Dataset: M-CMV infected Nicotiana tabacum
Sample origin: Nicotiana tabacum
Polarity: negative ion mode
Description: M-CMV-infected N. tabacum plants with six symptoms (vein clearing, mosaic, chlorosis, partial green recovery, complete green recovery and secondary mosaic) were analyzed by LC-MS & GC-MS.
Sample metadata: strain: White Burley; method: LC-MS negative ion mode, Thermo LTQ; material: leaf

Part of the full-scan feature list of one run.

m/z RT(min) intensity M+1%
678.9 5.89 6.5e3 -
654.8 5.89 5.8e3 68
695.5 5.89 4.7e3 64
665.9 5.89 4.6e3 -
677.8 5.89 2.3e3 -
326.4 5.89 2.1e3 -
421.5 5.89 2.0e3 -
225.2 5.89 1.9e3 -
577.6 5.89 1.8e3 -
935.4 5.89 1.4e3 -
128.1 5.89 1.1e3 -
680.8 5.90 5.1e3 -
632.1 5.90 4.1e3 -
371.5 5.90 2.5e3 -
727.7 5.90 2.3e3 -
453.5 5.90 1.8e3 -
546.8 5.90 1.5e3 -
665.1 5.91 5.7e3 -
595.5 5.91 4.2e3 -
397.4 5.91 3.8e3 -
610.7 5.91 2.9e3 -
629.1 5.91 2.8e3 -
425.6 5.91 2.6e3 -
641.9 5.91 2.2e3 -
513.3 5.91 2.1e3 -
627.8 5.91 2.0e3 -
98.1 5.91 1.4e3 -
235.2 5.91 1.1e3 -
693.6 5.91 4.2e3 -
278.3 5.91 2.9e3 -
409.5 5.91 2.2e3 -
94.0 5.91 2.1e3 -
687.0 5.91 1.6e3 -
408.4 5.91 1.5e3 -
438.7 5.91 1.4e3 -
613.1 5.91 1.1e3 -
189.2 5.92 2.9e3 -
691.8 5.92 2.6e3 -
843.6 5.92 2.4e3 -
270.4 5.92 2.2e3 -
554.6 5.92 2.2e3 -
415.3 5.92 1.8e3 -
957.1 5.92 1.7e3 -
958.2 5.92 1.7e3 -
891.4 5.92 1.5e3 -
200.2 5.92 1.3e3 -
390.2 5.92 1.2e3 -
598.4 5.92 1.2e3 -
828.9 5.92 9.3e2 -
796.6 5.92 8.7e2 -
371.1 5.93 3.7e3 -
395.6 5.93 3.5e3 -
707.7 5.93 2.0e3 -
672.7 5.93 2.0e3 -
383.5 5.93 1.8e3 -
817.4 5.94 4.7e3 -
506.9 5.94 4.6e3 -
369.5 5.94 3.4e3 -
681.5 5.94 3.1e3 -
864.0 5.94 2.5e3 -
705.7 5.94 1.8e3 -
156.2 5.94 1.7e3 -
778.8 5.94 1.7e3 -
528.6 5.94 1.7e3 -
503.6 5.94 1.6e3 -
504.7 5.94 1.5e3 -
494.5 5.94 3.6e3 -
280.5 5.94 3.4e3 -
777.5 5.94 3.1e3 -
909.3 5.94 3.0e3 -
929.9 5.94 3.0e3 -
688.2 5.94 2.5e3 -
691.0 5.94 2.5e3 -
126.1 5.94 1.9e3 -
946.0 5.94 1.6e3 -
801.7 5.94 1.3e3 -
207.2 5.94 1.2e3 -
393.0 5.95 5.2e3 -
726.7 5.95 3.9e3 -
111.0 5.95 2.3e3 -
231.1 5.95 1.8e3 -
221.2 5.95 1.7e3 -
529.7 5.95 1.3e3 -
943.4 5.95 1.0e3 -
894.2 5.96 2.5e3 -
609.5 5.96 2.1e3 -
413.0 5.96 1.8e3 -
107.9 5.96 1.2e3 -
851.3 5.96 1.0e3 -
542.3 5.96 2.9e3 -
868.6 5.96 2.2e3 -
630.4 5.96 2.2e3 -
493.4 5.96 1.3e3 -
411.0 5.96 1.3e3 -
673.7 5.97 6.5e3 -
581.5 5.97 6.4e3 43
674.6 5.97 5.8e3 37
505.5 5.97 4.9e3 -
710.6 5.97 4.1e3 -
858.6 5.97 3.8e3 -
491.4 5.97 3.6e3 -
631.0 5.97 3.2e3 -
495.5 5.97 3.1e3 -
88.1 5.97 3.1e3 -
929.5 5.97 2.3e3 -
909.0 5.97 1.7e3 -
901.7 5.97 1.7e3 -
829.7 5.97 1.2e3 -
439.5 5.97 9.9e2 -
885.1 5.98 5.7e3 -
138.0 5.98 4.7e3 -
541.4 5.98 3.7e3 -
507.7 5.98 3.6e3 -
837.2 5.98 3.5e3 -
111.3 5.98 3.4e3 -
903.0 5.98 2.2e3 -
613.5 5.98 2.2e3 -
807.7 5.98 2.1e3 -
502.9 5.98 1.3e3 -
358.4 5.99 3.8e3 -
681.9 5.99 3.8e3 -
967.5 5.99 2.9e3 49
628.1 5.99 1.2e3 -
611.0 5.99 4.5e3 -
696.4 5.99 2.5e3 -
478.7 5.99 2.5e3 -
671.7 5.99 2.1e3 -
463.8 5.99 2.0e3 -
549.5 5.99 1.9e3 -
706.2 5.99 1.5e3 -
855.5 5.99 1.5e3 -
531.7 5.99 1.3e3 -
251.3 5.99 1.3e3 -
523.6 5.99 1.1e3 -
960.3 5.99 1.0e3 -
930.8 6.00 2.8e3 -
890.2 6.00 2.4e3 -
708.0 6.00 2.2e3 -
191.2 6.00 1.6e3 -
811.8 6.00 1.1e3 -
407.3 6.01 4.6e3 -
241.3 6.01 4.2e3 -
315.1 6.01 3.7e3 -
385.3 6.01 2.8e3 -
597.7 6.01 2.1e3 -
85.0 6.01 2.0e3 -
945.7 6.01 1.8e3 -
250.3 6.01 1.7e3 -
590.6 6.01 1.6e3 -
118.1 6.01 1.3e3 -
827.8 6.01 8.9e2 -
655.1 6.01 5.1e3 -
868.2 6.01 4.1e3 -
474.6 6.01 3.7e3 -
389.0 6.01 3.6e3 -
682.2 6.01 3.5e3 -
844.7 6.01 3.5e3 -
722.2 6.01 2.3e3 -
623.8 6.01 2.1e3 -
522.7 6.01 1.8e3 -
361.5 6.01 1.8e3 -
749.5 6.01 1.5e3 -
307.4 6.01 1.4e3 -
838.3 6.01 1.4e3 -
969.6 6.01 1.3e3 -
913.9 6.01 1.1e3 -
689.5 6.02 4.1e3 -
679.7 6.02 3.5e3 -
731.2 6.02 3.2e3 -
685.5 6.02 2.4e3 -
676.9 6.02 2.2e3 -
789.0 6.02 2.0e3 -
193.1 6.02 1.8e3 -
941.9 6.02 1.6e3 -
748.2 6.02 1.5e3 -
426.8 6.02 1.3e3 -
907.4 6.03 4.7e3 58
656.2 6.03 4.3e3 -
618.1 6.03 2.7e3 -
392.2 6.03 2.6e3 -
212.2 6.03 1.4e3 -
841.9 6.03 1.3e3 -
400.5 6.04 3.8e3 -
437.5 6.04 3.7e3 -
695.4 6.04 3.5e3 -
909.5 6.04 3.4e3 -
527.6 6.04 3.3e3 -
182.2 6.04 3.1e3 -
120.0 6.04 2.4e3 -
387.3 6.04 2.2e3 -
421.5 6.04 2.1e3 -
566.9 6.04 2.0e3 49
704.9 6.04 1.9e3 -
340.5 6.04 1.8e3 -
197.2 6.04 1.6e3 -
485.5 6.04 1.6e3 -
891.7 6.04 1.4e3 -
441.3 6.04 1.2e3 -
383.5 6.04 4.8e3 42
327.4 6.04 4.8e3 -
883.4 6.04 4.3e3 -
683.0 6.04 3.9e3 -
226.3 6.04 2.5e3 -
703.7 6.04 1.9e3 -
864.9 6.04 1.7e3 -
492.9 6.04 1.7e3 -
529.7 6.04 1.5e3 -
80.9 6.04 1.5e3 -
797.6 6.04 1.3e3 -
965.9 6.04 1.0e3 -
639.0 6.05 5.9e3 -
328.6 6.05 4.8e3 -
745.7 6.05 4.4e3 -
501.5 6.05 3.8e3 -
625.0 6.05 3.2e3 -
372.3 6.05 2.9e3 -
690.8 6.05 2.6e3 -
609.9 6.05 2.5e3 -
449.6 6.05 2.0e3 -
550.7 6.05 1.9e3 -
733.8 6.05 1.8e3 -
466.7 6.05 1.7e3 -
783.6 6.05 1.3e3 -
200.2 6.05 1.2e3 -
707.4 6.06 4.8e3 -
817.5 6.06 3.3e3 -
643.6 6.06 3.3e3 -
687.7 6.06 3.0e3 -
915.7 6.06 2.6e3 61
465.7 6.06 2.5e3 -
508.1 6.06 2.2e3 -
553.4 6.06 1.7e3 -
795.5 6.06 1.7e3 -
604.7 6.06 1.7e3 -
944.8 6.06 1.7e3 -
503.4 6.06 1.6e3 -
917.8 6.06 1.5e3 -
952.0 6.06 1.5e3 -
282.6 6.07 6.4e3 -
393.4 6.07 6.2e3 -
679.1 6.07 2.8e3 -
299.4 6.07 2.8e3 -
181.1 6.07 2.8e3 -
611.6 6.07 2.4e3 -
687.3 6.07 2.4e3 -
693.2 6.07 2.1e3 -
816.1 6.07 2.0e3 -
132.1 6.07 1.9e3 -
126.1 6.07 1.7e3 -
683.5 6.07 1.6e3 -
323.3 6.07 1.5e3 -
580.7 6.07 1.3e3 -
669.5 6.07 6.3e3 56
663.8 6.07 6.0e3 -
639.4 6.07 5.2e3 54
857.4 6.07 4.1e3 -
655.2 6.07 3.5e3 -
657.4 6.07 3.5e3 -
830.4 6.07 2.7e3 -
243.1 6.07 2.6e3 -
823.5 6.07 2.6e3 -
356.0 6.07 2.4e3 -
388.9 6.07 2.4e3 -
932.0 6.07 2.3e3 44
804.4 6.07 2.3e3 -
685.9 6.07 2.1e3 -
702.7 6.07 2.0e3 -
854.5 6.07 1.8e3 -
725.7 6.07 1.7e3 -
294.3 6.07 1.6e3 -
139.1 6.07 1.6e3 -
622.8 6.08 5.0e3 -
352.7 6.08 4.2e3 -
110.9 6.08 2.4e3 -
700.8 6.08 2.3e3 -
625.5 6.08 1.9e3 -
598.8 6.08 1.8e3 -
504.9 6.08 1.8e3 -
853.9 6.08 1.7e3 -
237.1 6.08 1.4e3 -
912.4 6.08 8.9e2 -
356.8 6.09 5.2e3 -
431.5 6.09 5.0e3 42
653.6 6.09 4.4e3 -
627.8 6.09 2.9e3 -
656.8 6.09 2.7e3 -
493.5 6.09 2.3e3 -
968.5 6.09 2.1e3 -
382.8 6.09 1.9e3 -
727.8 6.09 1.9e3 -
546.7 6.09 1.7e3 -
945.8 6.09 1.6e3 -
932.3 6.09 1.5e3 -
822.4 6.10 6.2e3 -
371.5 6.10 5.0e3 -
680.0 6.10 4.0e3 -
904.0 6.10 3.7e3 61
685.0 6.10 2.8e3 -
699.5 6.10 2.7e3 -
425.5 6.10 2.7e3 -
298.4 6.10 2.6e3 -
893.9 6.10 2.2e3 -
746.9 6.10 2.2e3 -
712.5 6.10 2.0e3 -
434.6 6.10 1.6e3 -
905.6 6.10 1.2e3 -
723.1 6.10 9.0e2 -
870.4 6.10 4.7e3 -
607.7 6.10 4.0e3 -
639.9 6.10 3.8e3 -
705.7 6.10 2.8e3 -
690.0 6.10 2.7e3 -
429.2 6.10 2.2e3 -
548.7 6.10 1.6e3 -
225.3 6.10 1.5e3 -
396.6 6.11 3.8e3 -
816.6 6.11 3.4e3 -
313.3 6.11 3.0e3 -
205.2 6.11 2.9e3 -
270.4 6.11 2.4e3 -
98.0 6.11 1.9e3 -
748.6 6.11 1.1e3 -
350.7 6.12 5.3e3 -
944.0 6.12 1.9e3 -
438.6 6.12 1.9e3 -
200.2 6.12 1.5e3 -
681.7 6.13 5.6e3 -
644.0 6.13 3.8e3 -
709.0 6.13 3.6e3 -
371.1 6.13 3.5e3 -
411.6 6.13 3.0e3 -
424.5 6.13 2.9e3 -
610.6 6.13 2.8e3 -
956.3 6.13 2.7e3 -
706.6 6.13 2.3e3 -
566.8 6.13 2.2e3 -
597.4 6.13 2.0e3 -
349.5 6.13 1.9e3 -
309.4 6.13 1.5e3 -
195.1 6.13 9.4e2 -
457.6 6.13 9.3e2 -
651.9 6.13 6.4e3 -
134.2 6.13 4.8e3 -
367.5 6.13 4.0e3 39
392.4 6.13 3.9e3 -
381.6 6.13 3.5e3 -
390.3 6.13 3.0e3 -
174.1 6.13 2.9e3 -
890.3 6.13 2.7e3 -
410.6 6.13 2.7e3 -
929.2 6.13 2.6e3 -
909.0 6.13 2.3e3 -
508.4 6.13 1.9e3 -
623.7 6.13 1.9e3 -
713.9 6.13 8.7e2 -
955.9 6.14 3.5e3 -
943.3 6.14 2.0e3 -
614.9 6.14 1.6e3 -
207.1 6.14 1.4e3 -
251.3 6.14 1.3e3 -
613.6 6.14 8.7e2 -
539.6 6.14 8.1e2 -
423.5 6.15 5.3e3 -
409.5 6.15 4.8e3 -
628.7 6.15 3.7e3 -
360.5 6.15 3.6e3 -
678.6 6.15 3.2e3 -
682.8 6.15 3.2e3 -
612.1 6.15 2.4e3 -
590.6 6.15 2.0e3 -
191.1 6.15 1.7e3 -
432.7 6.15 1.1e3 -
777.8 6.15 2.3e3 80
630.8 6.15 2.3e3 -
794.5 6.15 2.2e3 -
452.7 6.15 2.0e3 -
904.8 6.15 2.0e3 -
911.1 6.15 9.4e2 -
960.8 6.15 9.2e2 -
538.7 6.15 7.8e2 -
505.7 6.16 5.3e3 -
461.6 6.16 5.1e3 -
666.1 6.16 4.9e3 -
652.7 6.16 4.7e3 -
680.6 6.16 4.6e3 -
564.7 6.16 3.4e3 -
608.9 6.16 3.0e3 -
479.6 6.16 2.9e3 -
243.1 6.16 2.2e3 -
957.2 6.16 2.0e3 -
824.5 6.16 1.9e3 -
767.8 6.16 1.5e3 -
578.7 6.16 1.4e3 -
503.6 6.16 1.1e3 -
654.1 6.17 5.3e3 -
464.5 6.17 3.6e3 -
694.9 6.17 3.3e3 -
807.7 6.17 2.5e3 -
657.0 6.17 2.4e3 -
697.6 6.17 2.1e3 -
